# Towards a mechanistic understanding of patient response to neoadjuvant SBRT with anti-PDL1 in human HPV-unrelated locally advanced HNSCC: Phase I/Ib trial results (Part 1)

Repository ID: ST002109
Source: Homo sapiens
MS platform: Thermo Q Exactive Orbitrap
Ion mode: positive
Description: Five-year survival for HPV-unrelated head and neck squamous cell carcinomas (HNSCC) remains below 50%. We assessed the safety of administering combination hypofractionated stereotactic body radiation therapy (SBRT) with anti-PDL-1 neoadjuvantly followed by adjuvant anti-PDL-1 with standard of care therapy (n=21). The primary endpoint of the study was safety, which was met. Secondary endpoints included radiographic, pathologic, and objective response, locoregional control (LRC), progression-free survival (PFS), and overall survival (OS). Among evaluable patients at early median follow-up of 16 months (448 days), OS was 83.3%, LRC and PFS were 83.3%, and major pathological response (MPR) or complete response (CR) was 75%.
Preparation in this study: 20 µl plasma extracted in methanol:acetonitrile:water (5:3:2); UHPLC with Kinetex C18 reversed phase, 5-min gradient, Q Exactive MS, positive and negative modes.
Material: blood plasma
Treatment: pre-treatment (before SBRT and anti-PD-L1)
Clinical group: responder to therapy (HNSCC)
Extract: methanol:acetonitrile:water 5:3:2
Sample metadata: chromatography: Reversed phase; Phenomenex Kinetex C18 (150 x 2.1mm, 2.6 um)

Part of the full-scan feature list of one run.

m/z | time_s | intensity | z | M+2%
195.102 | 243 | 3.0e4 | - | -
102.533 | 244 | 5.4e4 | - | -
292.961 | 244 | 9.3e4 | - | -
127.075 | 244 | 4.5e4 | - | -
94.547 | 244 | 8.7e4 | - | -
190.071 | 245 | 1.6e5 | - | -
196.523 | 245 | 1.4e5 | - | -
293.235 | 245 | 1.2e5 | - | -
178.550 | 245 | 1.1e5 | - | -
689.015 | 245 | 1.0e5 | - | -
383.965 | 245 | 8.6e4 | - | -
479.047 | 245 | 6.6e4 | - | -
365.996 | 245 | 6.1e4 | - | -
706.041 | 245 | 6.0e4 | - | -
125.964 | 245 | 5.8e4 | - | -
84.067 | 245 | 5.8e4 | - | -
873.186 | 245 | 5.6e4 | - | -
158.118 | 245 | 5.5e4 | - | -
429.088 | 245 | 5.2e4 | - | -
227.485 | 245 | 5.2e4 | - | -
202.509 | 245 | 5.0e4 | - | -
169.122 | 245 | 5.0e4 | - | -
141.091 | 245 | 4.5e4 | - | -
594.157 | 245 | 4.3e4 | - | -
140.082 | 245 | 4.1e4 | - | -
115.087 | 245 | 4.0e4 | - | -
174.128 | 245 | 3.4e4 | - | -
237.096 | 245 | 1.7e5 | - | -
814.179 | 245 | 1.2e5 | 1 | -
537.166 | 245 | 1.2e5 | - | -
581.098 | 245 | 9.1e4 | - | -
177.009 | 245 | 5.8e4 | - | -
332.048 | 245 | 4.8e4 | - | -
162.076 | 245 | 4.4e4 | - | -
140.034 | 245 | 3.4e4 | - | -
299.055 | 245 | 8.0e4 | - | -
101.035 | 245 | 5.5e4 | - | -
181.026 | 246 | 4.2e4 | - | -
176.014 | 246 | 3.1e4 | - | -
925.095 | 246 | 5.1e4 | - | -
202.107 | 246 | 3.9e4 | - | -
217.082 | 246 | 2.5e5 | - | -
166.026 | 246 | 2.5e5 | - | -
660.082 | 246 | 2.4e5 | 1 | -
290.309 | 246 | 2.3e5 | - | -
295.925 | 246 | 2.3e5 | - | -
694.019 | 246 | 2.2e5 | 1 | 27
363.035 | 246 | 2.1e5 | - | -
609.146 | 246 | 1.5e5 | - | -
676.046 | 246 | 1.3e5 | - | -
353.010 | 246 | 9.7e4 | - | -
146.045 | 246 | 9.2e4 | - | -
643.103 | 246 | 9.2e4 | - | -
324.002 | 246 | 9.0e4 | - | -
379.990 | 246 | 8.9e4 | - | -
932.195 | 246 | 8.5e4 | - | -
712.993 | 246 | 8.3e4 | - | -
142.123 | 246 | 8.3e4 | - | -
372.071 | 246 | 7.2e4 | - | -
258.030 | 246 | 6.8e4 | - | -
470.988 | 246 | 6.4e4 | - | -
85.068 | 246 | 6.1e4 | - | -
322.077 | 246 | 5.8e4 | - | -
126.092 | 246 | 5.4e4 | - | -
716.022 | 246 | 5.0e4 | - | -
168.102 | 246 | 4.9e4 | - | -
388.020 | 246 | 4.7e4 | - | -
357.066 | 246 | 4.5e4 | - | -
85.048 | 246 | 3.7e4 | - | -
286.008 | 246 | 3.6e4 | - | -
284.032 | 246 | 3.5e4 | - | -
178.087 | 246 | 3.5e4 | - | -
124.039 | 246 | 2.3e5 | - | -
387.035 | 246 | 1.3e5 | - | -
236.090 | 246 | 1.1e5 | - | -
290.314 | 246 | 1.0e5 | - | -
149.071 | 246 | 9.7e4 | - | -
928.193 | 246 | 5.8e4 | - | -
264.090 | 246 | 5.1e4 | - | -
127.075 | 246 | 4.6e4 | - | -
183.065 | 246 | 4.5e4 | - | -
253.216 | 246 | 4.5e4 | - | -
196.028 | 246 | 4.1e4 | - | -
166.050 | 246 | 3.9e4 | - | -
150.055 | 246 | 3.6e4 | - | -
162.065 | 247 | 3.6e4 | - | -
157.122 | 247 | 3.3e4 | - | -
168.123 | 247 | 3.7e4 | - | -
99.092 | 247 | 2.6e4 | - | -
140.071 | 247 | 9.5e4 | - | -
165.091 | 247 | 3.5e4 | - | -
214.107 | 247 | 3.1e4 | - | -
647.021 | 248 | 5.1e4 | - | -
693.017 | 248 | 4.8e4 | - | -
370.999 | 248 | 4.0e4 | - | -
174.113 | 248 | 3.6e4 | - | -
174.128 | 248 | 3.4e4 | - | -
163.060 | 248 | 3.1e4 | - | -
132.068 | 248 | 5.0e4 | - | -
110.072 | 248 | 4.9e4 | - | -
236.149 | 248 | 4.7e4 | - | -
137.059 | 248 | 4.6e4 | - | -
183.102 | 248 | 3.9e4 | - | -
130.123 | 248 | 3.7e4 | - | -
143.107 | 248 | 3.1e4 | - | -
127.112 | 248 | 4.2e4 | - | -
139.087 | 248 | 3.9e4 | - | -
297.108 | 248 | 3.7e4 | - | -
218.139 | 248 | 3.6e4 | - | -
138.091 | 249 | 5.0e4 | - | -
586.191 | 249 | 4.7e4 | - | -
152.995 | 249 | 4.3e4 | - | -
175.533 | 249 | 4.0e4 | - | -
931.193 | 250 | 2.4e5 | - | -
158.037 | 250 | 2.1e5 | - | -
190.090 | 250 | 1.5e5 | - | -
292.961 | 250 | 1.3e5 | - | -
872.184 | 250 | 1.2e5 | 1 | -
332.206 | 250 | 6.6e4 | - | -
388.020 | 250 | 5.9e4 | - | -
321.023 | 250 | 5.8e4 | - | -
612.162 | 250 | 4.5e4 | - | -
476.952 | 250 | 4.0e4 | - | -
83.040 | 250 | 4.0e4 | - | -
148.097 | 250 | 3.8e4 | - | -
151.112 | 250 | 3.4e4 | - | -
124.041 | 250 | 3.3e4 | - | -
192.062 | 250 | 3.1e4 | - | -
297.243 | 250 | 2.8e4 | - | -
629.105 | 250 | 8.2e4 | - | -
952.169 | 250 | 7.2e4 | - | -
112.967 | 250 | 5.6e4 | - | -
281.051 | 250 | 5.2e4 | - | -
200.092 | 250 | 4.1e4 | - | -
123.117 | 250 | 3.8e4 | - | -
71.061 | 250 | 3.6e4 | - | -
85.048 | 250 | 3.0e4 | - | -
171.065 | 250 | 2.9e4 | - | -
143.040 | 250 | 1.8e5 | - | -
373.017 | 250 | 3.1e4 | - | -
290.305 | 251 | 2.4e5 | - | -
295.930 | 251 | 2.3e5 | - | -
166.528 | 251 | 3.6e4 | - | -
70.041 | 251 | 3.3e4 | - | -
175.514 | 252 | 3.6e4 | - | -
143.040 | 252 | 1.9e5 | - | -
94.066 | 252 | 3.5e4 | - | -
295.923 | 252 | 1.1e5 | - | -
263.087 | 252 | 1.1e5 | - | -
155.081 | 252 | 4.4e4 | - | -
256.263 | 252 | 4.1e4 | - | -
164.070 | 252 | 4.0e4 | - | -
195.138 | 252 | 3.6e4 | - | -
190.107 | 252 | 2.3e4 | - | -
103.039 | 253 | 9.8e4 | - | -
113.108 | 253 | 5.7e4 | - | -
181.026 | 253 | 4.4e4 | - | -
116.524 | 253 | 4.4e4 | - | -
333.051 | 253 | 4.4e4 | - | -
156.077 | 253 | 4.3e4 | - | -
358.021 | 253 | 4.2e4 | - | -
154.050 | 253 | 4.0e4 | - | -
203.066 | 253 | 3.7e4 | - | -
138.066 | 253 | 3.4e4 | - | -
242.982 | 253 | 3.0e4 | - | -
183.102 | 253 | 2.6e4 | - | -
73.066 | 253 | 2.6e4 | - | -
877.277 | 253 | 4.9e4 | - | -
110.522 | 253 | 8.3e4 | - | -
332.056 | 253 | 5.7e4 | - | -
145.097 | 253 | 5.1e4 | - | -
185.081 | 253 | 3.6e4 | - | -
109.076 | 253 | 3.4e4 | - | -
268.979 | 253 | 3.3e4 | - | -
174.112 | 253 | 3.1e4 | - | -
181.072 | 253 | 2.8e4 | - | -
623.135 | 254 | 1.5e5 | - | -
293.232 | 254 | 1.0e5 | - | -
527.183 | 254 | 7.8e4 | - | -
469.177 | 254 | 6.7e4 | - | -
248.095 | 254 | 6.2e4 | - | -
658.223 | 254 | 6.0e4 | - | -
110.072 | 254 | 5.6e4 | - | -
132.068 | 254 | 5.1e4 | - | -
196.126 | 254 | 4.4e4 | - | -
933.195 | 254 | 4.4e4 | - | -
168.016 | 254 | 4.1e4 | - | -
174.128 | 254 | 3.6e4 | - | -
172.170 | 254 | 3.2e4 | - | -
214.123 | 254 | 3.1e4 | - | -
128.082 | 254 | 2.9e4 | - | -
173.514 | 255 | 3.9e4 | - | -
447.099 | 255 | 3.8e4 | - | -
125.964 | 255 | 3.7e4 | - | -
202.107 | 255 | 3.7e4 | - | -
391.284 | 255 | 3.7e4 | - | -
667.175 | 255 | 3.6e4 | - | -
685.202 | 255 | 3.4e4 | - | -
585.188 | 255 | 2.2e5 | - | -
317.084 | 255 | 1.8e5 | - | -
290.310 | 255 | 1.5e5 | - | -
295.925 | 255 | 1.5e5 | - | -
429.089 | 255 | 3.6e4 | - | -
112.067 | 255 | 3.3e4 | - | -
84.067 | 255 | 2.9e4 | - | -
167.081 | 255 | 2.7e4 | - | -
178.086 | 255 | 4.2e4 | - | -
83.040 | 255 | 3.4e4 | - | -
141.051 | 255 | 3.4e4 | - | -
163.060 | 255 | 3.3e4 | - | -
148.097 | 255 | 3.2e4 | - | -
73.029 | 255 | 2.9e4 | - | -
173.117 | 255 | 2.7e4 | - | -
175.533 | 256 | 3.7e4 | - | -
624.138 | 256 | 3.5e4 | - | -
83.050 | 256 | 2.9e4 | - | -
113.024 | 256 | 2.9e4 | - | -
71.061 | 256 | 3.3e4 | - | -
123.049 | 257 | 4.1e4 | - | -
198.992 | 257 | 3.5e4 | - | -
244.014 | 257 | 3.0e4 | - | -
199.133 | 257 | 2.8e4 | - | -
293.236 | 257 | 9.6e4 | - | -
290.301 | 257 | 8.5e4 | - | -
295.934 | 257 | 7.8e4 | - | -
203.103 | 257 | 4.1e4 | - | -
281.247 | 257 | 2.6e4 | - | -
159.036 | 257 | 2.8e4 | - | -
242.982 | 258 | 3.8e4 | - | -
182.092 | 258 | 3.5e4 | - | -
149.060 | 258 | 3.4e4 | - | -
121.101 | 258 | 2.8e4 | - | -
188.092 | 258 | 2.5e4 | - | -
521.137 | 259 | 4.5e4 | - | -
139.087 | 259 | 4.4e4 | - | -
218.139 | 259 | 3.8e4 | - | -
75.101 | 259 | 3.3e4 | - | -
85.085 | 259 | 2.5e4 | - | -
607.169 | 259 | 4.6e4 | - | -
227.164 | 259 | 3.4e4 | - | -
80.025 | 259 | 3.2e4 | - | -
210.112 | 259 | 3.1e4 | - | -
99.092 | 259 | 3.0e4 | - | -
108.023 | 260 | 3.0e4 | - | -
145.041 | 260 | 2.6e4 | - | -
185.081 | 261 | 3.0e4 | - | -
290.307 | 261 | 1.2e5 | - | -
667.175 | 261 | 3.4e4 | - | -
510.186 | 261 | 4.8e4 | - | -
371.000 | 261 | 4.0e4 | - | -
360.151 | 261 | 3.4e4 | - | -
173.514 | 261 | 3.2e4 | - | -
109.076 | 261 | 3.1e4 | - | -
181.072 | 261 | 3.1e4 | - | -
357.066 | 262 | 4.4e4 | - | -
141.051 | 262 | 4.2e4 | - | -
374.099 | 262 | 3.8e4 | - | -
482.155 | 262 | 3.4e4 | - | -
269.247 | 262 | 3.2e4 | - | -
612.162 | 262 | 3.2e4 | - | -
175.512 | 262 | 3.1e4 | - | -
269.107 | 262 | 2.9e4 | - | -
216.123 | 262 | 2.9e4 | - | -
133.050 | 262 | 2.8e4 | - | -
354.012 | 262 | 2.7e4 | - | -
97.065 | 262 | 2.5e4 | - | -
107.071 | 262 | 2.4e4 | - | -
127.075 | 262 | 6.1e4 | - | -
253.216 | 262 | 2.8e4 | - | -
188.128 | 262 | 2.7e4 | - | -
293.007 | 262 | 4.4e4 | - | -
539.146 | 262 | 3.7e4 | - | -
228.232 | 262 | 3.5e4 | - | -
595.136 | 262 | 3.3e4 | - | -
115.087 | 262 | 3.0e4 | - | -
94.066 | 263 | 2.7e4 | - | -
113.024 | 263 | 4.3e4 | - | -
297.243 | 263 | 3.3e4 | - | -
214.123 | 263 | 2.7e4 | - | -
435.170 | 264 | 4.0e4 | - | -
138.066 | 264 | 3.9e4 | - | -
153.033 | 264 | 3.4e4 | - | -
235.133 | 264 | 3.4e4 | - | -
333.051 | 264 | 3.3e4 | - | -
521.117 | 264 | 3.3e4 | - | -
168.123 | 264 | 3.2e4 | - | -
163.112 | 264 | 2.4e4 | - | -
140.071 | 264 | 8.0e4 | - | -
212.091 | 264 | 3.2e4 | - | -
295.923 | 265 | 4.7e4 | - | -
98.014 | 265 | 4.1e4 | - | -
388.020 | 265 | 3.2e4 | - | -
171.993 | 265 | 2.6e4 | - | -
127.058 | 265 | 2.5e4 | - | -
128.082 | 265 | 3.2e4 | - | -
173.079 | 265 | 2.3e4 | - | -
257.074 | 265 | 1.2e5 | - | -
168.016 | 266 | 2.8e4 | - | -
227.164 | 266 | 2.5e4 | - | -
156.077 | 267 | 4.2e4 | - | -
268.979 | 267 | 4.0e4 | - | -
203.102 | 267 | 3.7e4 | - | -
233.138 | 267 | 3.5e4 | - | -
149.060 | 267 | 3.3e4 | - | -
131.070 | 267 | 2.9e4 | - | -
112.067 | 267 | 2.8e4 | - | -
124.059 | 267 | 2.8e4 | - | -
69.071 | 267 | 2.7e4 | - | -
216.123 | 267 | 2.6e4 | - | -
71.050 | 267 | 3.6e4 | - | -
109.029 | 267 | 3.3e4 | - | -
269.247 | 268 | 2.5e4 | - | -
172.170 | 268 | 2.2e4 | - | -
658.223 | 269 | 3.8e4 | - | -
212.091 | 269 | 3.3e4 | - | -
368.997 | 269 | 3.2e4 | - | -
147.113 | 269 | 2.6e4 | - | -
359.007 | 270 | 3.6e4 | - | -
393.001 | 270 | 3.6e4 | - | -
338.017 | 270 | 3.3e4 | - | -
612.162 | 270 | 3.1e4 | - | -
221.154 | 270 | 2.5e4 | - | -
350.015 | 270 | 6.9e4 | - | -
293.007 | 270 | 4.0e4 | - | -
135.117 | 270 | 3.7e4 | - | -
429.089 | 270 | 3.3e4 | - | -
171.065 | 270 | 3.1e4 | - | -
281.247 | 270 | 2.9e4 | - | -
527.183 | 270 | 2.8e4 | - | -
372.071 | 270 | 2.7e4 | - | -
141.051 | 270 | 2.5e4 | - | -
292.961 | 270 | 6.1e4 | - | -
612.184 | 270 | 5.3e4 | - | -
357.066 | 270 | 3.9e4 | - | -
187.041 | 270 | 3.7e4 | - | -
73.029 | 270 | 3.4e4 | - | -
196.126 | 270 | 3.3e4 | - | -
269.107 | 270 | 3.3e4 | - | -
188.128 | 270 | 3.2e4 | - | -
249.108 | 270 | 3.1e4 | - | -
221.117 | 270 | 2.9e4 | - | -
227.164 | 270 | 2.8e4 | - | -
521.136 | 271 | 3.2e4 | - | -
295.928 | 271 | 1.1e5 | - | -
374.098 | 271 | 3.3e4 | - | -
186.112 | 271 | 3.2e4 | - | -
129.091 | 271 | 2.7e4 | - | -
188.092 | 271 | 2.6e4 | - | -
167.082 | 271 | 2.6e4 | - | -
297.242 | 271 | 2.1e4 | - | -
140.070 | 271 | 7.1e4 | - | -
208.097 | 271 | 2.8e4 | - | -
193.122 | 271 | 2.3e4 | - | -
140.034 | 272 | 3.2e4 | - | -
107.086 | 272 | 2.4e4 | - | -
237.221 | 272 | 2.9e4 | - | -
373.016 | 273 | 4.4e4 | - | -
203.102 | 273 | 3.5e4 | - | -
150.055 | 273 | 3.3e4 | - | -
290.308 | 273 | 1.1e5 | - | -
140.070 | 273 | 8.4e4 | - | -
105.111 | 273 | 8.3e4 | - | -
100.033 | 273 | 3.3e4 | - | -
75.101 | 273 | 3.0e4 | - | -
156.077 | 273 | 2.9e4 | - | -
357.008 | 273 | 7.5e4 | - | -
127.075 | 273 | 6.5e4 | - | -
293.234 | 273 | 4.7e4 | - | -
510.186 | 273 | 4.3e4 | - | -
218.138 | 273 | 3.7e4 | - | -
370.999 | 273 | 3.6e4 | - | -
83.537 | 273 | 3.5e4 | - | -
369.351 | 273 | 3.1e4 | - | -
658.224 | 273 | 3.0e4 | - | -
125.023 | 273 | 2.9e4 | - | -
150.027 | 273 | 2.9e4 | - | -
338.017 | 273 | 2.9e4 | - | -
329.029 | 273 | 2.7e4 | - | -
190.107 | 273 | 2.6e4 | - | -
128.046 | 273 | 2.5e4 | - | -
292.964 | 274 | 4.3e4 | - | -
393.002 | 274 | 3.2e4 | - | -
242.982 | 274 | 2.8e4 | - | -
482.154 | 274 | 2.8e4 | - | -
324.002 | 274 | 2.7e4 | - | -
171.993 | 274 | 2.6e4 | - | -
182.117 | 274 | 2.4e4 | - | -
355.012 | 275 | 9.5e4 | - | -
94.066 | 275 | 3.1e4 | - | -
133.101 | 275 | 2.9e4 | - | -
214.123 | 275 | 2.8e4 | - | -
180.990 | 275 | 2.7e4 | - | -
148.097 | 275 | 2.7e4 | - | -
149.133 | 275 | 2.3e4 | - | -
150.091 | 275 | 3.4e4 | - | -
210.112 | 275 | 3.3e4 | - | -
113.096 | 275 | 2.7e4 | - | -
199.133 | 275 | 2.6e4 | - | -
116.002 | 275 | 2.4e4 | - | -
83.038 | 277 | 3.1e4 | - | -
